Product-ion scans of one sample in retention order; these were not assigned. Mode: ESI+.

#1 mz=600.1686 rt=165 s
picco 79.020: 34.4
picco 183.082: 33.8
picco 187.083: 38.5
picco 205.089: 35.1
picco 249.109: 100.0
picco 250.112: 52.7
picco 251.124: 59.5
picco 255.097: 31.8
picco 267.123: 63.5
picco 269.130: 28.4
picco 337.142: 28.4
picco 343.105: 31.8
picco 349.051: 29.7
picco 351.035: 45.3
picco 415.087: 29.7
picco 425.084: 29.1
picco 449.116: 35.8
picco 476.147: 34.4
picco 519.131: 28.4
picco 543.073: 33.1
picco 543.296: 37.2
picco 550.201: 35.8

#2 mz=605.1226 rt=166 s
picco 118.849: 100.0
picco 199.077: 74.9
picco 219.083: 70.0
picco 221.082: 61.6
picco 223.018: 66.6
picco 297.144: 60.0
picco 301.013: 81.6
picco 315.165: 65.0
picco 321.089: 56.7
picco 398.035: 71.6
picco 398.122: 84.9
picco 437.156: 55.0
picco 472.905: 73.3
picco 495.042: 63.3
picco 528.165: 86.6
picco 547.329: 56.7
picco 559.007: 66.6
picco 560.947: 65.0
picco 601.348: 81.6
picco 602.207: 74.9
picco 603.184: 55.0
picco 603.536: 95.0

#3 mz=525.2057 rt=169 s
picco 129.076: 43.7
picco 139.041: 59.8
picco 153.050: 49.4
picco 158.081: 44.8
picco 159.086: 56.3
picco 174.069: 50.6
picco 181.063: 40.2
picco 189.095: 59.8
picco 201.097: 57.4
picco 219.099: 100.0
picco 253.014: 42.5
picco 257.995: 72.4
picco 295.083: 60.9
picco 297.093: 52.9
picco 358.276: 42.5
picco 374.005: 41.4
picco 387.071: 49.4
picco 442.486: 49.4
picco 473.230: 44.8
picco 511.137: 47.1
picco 518.030: 52.9
picco 518.732: 54.0

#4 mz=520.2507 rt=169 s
picco 90.898: 32.6
picco 137.061: 44.2
picco 141.071: 32.6
picco 174.076: 47.3
picco 181.082: 47.3
picco 187.024: 35.7
picco 219.100: 38.0
picco 221.135: 38.0
picco 283.187: 38.8
picco 296.195: 33.3
picco 297.062: 35.7
picco 341.979: 35.7
picco 370.143: 43.4
picco 371.120: 37.2
picco 396.080: 44.2
picco 423.039: 38.8
picco 424.989: 40.3
picco 459.086: 50.4
picco 461.088: 41.9
picco 464.071: 35.7
picco 503.307: 100.0
picco 504.303: 43.4

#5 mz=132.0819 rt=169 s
picco 98.101: 100.0
picco 113.973: 100.0
picco 114.105: 100.0
picco 116.110: 67.3
picco 119.057: 91.8
picco 130.005: 59.2

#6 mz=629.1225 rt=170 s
picco 164.924: 75.0
picco 221.138: 66.7
picco 233.873: 97.9
picco 264.932: 70.8
picco 267.162: 79.2
picco 283.083: 72.9
picco 287.088: 68.8
picco 295.155: 77.1
picco 297.056: 100.0
picco 304.125: 62.5
picco 389.115: 89.6
picco 445.148: 58.3
picco 457.825: 100.0
picco 460.797: 77.1
picco 497.099: 81.2
picco 523.170: 83.3
picco 537.186: 68.8
picco 564.053: 100.0
picco 567.110: 66.7
picco 572.087: 58.3
picco 583.202: 79.2
picco 627.271: 93.8

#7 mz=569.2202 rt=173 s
picco 172.050: 87.3
picco 181.051: 61.8
picco 187.083: 100.0
picco 211.145: 90.9
picco 235.110: 76.4
picco 237.112: 61.8
picco 244.129: 61.8
picco 273.042: 67.3
picco 290.008: 94.6
picco 307.151: 63.6
picco 323.135: 61.8
picco 399.116: 61.8
picco 406.011: 92.8
picco 415.152: 78.2
picco 433.018: 85.5
picco 471.059: 80.0
picco 505.126: 60.0
picco 509.083: 72.8
picco 510.930: 69.1
picco 548.578: 67.3
picco 563.963: 63.6
picco 567.105: 72.8

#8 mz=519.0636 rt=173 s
picco 100.995: 93.0
picco 102.055: 84.2
picco 167.072: 78.9
picco 211.973: 77.2
picco 218.983: 63.2
picco 225.071: 75.4
picco 227.054: 61.4
picco 268.112: 59.7
picco 363.098: 66.7
picco 377.155: 57.9
picco 384.128: 63.2
picco 396.944: 61.4
picco 415.257: 50.9
picco 431.235: 89.5
picco 433.279: 66.7
picco 441.060: 80.7
picco 441.787: 52.6
picco 480.491: 68.4
picco 503.325: 82.4
picco 504.330: 77.2
picco 507.499: 100.0
picco 515.587: 77.2

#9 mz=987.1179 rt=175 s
picco 147.030: 17.2
picco 221.079: 19.3
picco 275.973: 20.2
picco 302.035: 17.2
picco 313.080: 16.8
picco 333.033: 18.5
picco 349.088: 22.3
picco 388.677: 21.4
picco 402.119: 18.5
picco 408.074: 18.9
picco 434.274: 18.1
picco 447.195: 16.4
picco 452.822: 23.1
picco 504.111: 16.4
picco 505.131: 100.0
picco 506.130: 32.8
picco 507.135: 18.5
picco 597.197: 19.3
picco 612.836: 18.5
picco 694.317: 21.4
picco 870.006: 16.8
picco 985.416: 20.6

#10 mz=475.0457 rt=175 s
picco 181.052: 100.0
picco 190.883: 60.0
picco 211.067: 29.4
picco 220.863: 56.5
picco 277.108: 24.7
picco 279.140: 77.6
picco 297.150: 42.4
picco 298.147: 57.7
picco 311.122: 38.8
picco 335.135: 55.3
picco 388.995: 31.8
picco 391.149: 56.5
picco 402.047: 37.7
picco 420.199: 38.8
picco 425.129: 49.4
picco 427.306: 41.2
picco 429.275: 41.2
picco 433.267: 35.3
picco 459.282: 49.4
picco 473.195: 42.4
picco 473.229: 53.0
picco 473.303: 45.9

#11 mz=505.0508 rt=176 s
picco 101.071: 59.5
picco 181.053: 57.2
picco 183.093: 58.3
picco 197.125: 51.2
picco 209.156: 100.0
picco 210.155: 65.5
picco 233.061: 51.2
picco 272.030: 56.0
picco 309.006: 56.0
picco 309.895: 54.8
picco 309.958: 61.9
picco 372.203: 57.2
picco 385.983: 57.2
picco 423.100: 54.8
picco 437.340: 56.0
picco 443.172: 52.4
picco 444.171: 79.8
picco 449.087: 52.4
picco 453.149: 53.6
picco 458.246: 61.9
picco 474.482: 52.4
picco 487.399: 70.3

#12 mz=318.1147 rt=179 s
picco 151.957: 43.6
picco 181.050: 62.9
picco 208.117: 51.6
picco 227.063: 56.5
picco 229.146: 66.1
picco 241.134: 87.1
picco 253.016: 93.5
picco 253.077: 59.7
picco 275.078: 98.3
picco 276.188: 74.2
picco 281.114: 62.9
picco 283.160: 67.7
picco 285.085: 100.0
picco 293.966: 66.1
picco 299.189: 79.0
picco 301.103: 38.7
picco 301.939: 59.7
picco 307.664: 83.9
picco 308.164: 80.6
picco 315.133: 67.7
picco 316.190: 67.7
picco 316.215: 74.2

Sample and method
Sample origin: Homo sapiens
Instrument: maXis
Clinical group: healthy
Extract: ethanol-water (1:1)
Material: skin swab
Method: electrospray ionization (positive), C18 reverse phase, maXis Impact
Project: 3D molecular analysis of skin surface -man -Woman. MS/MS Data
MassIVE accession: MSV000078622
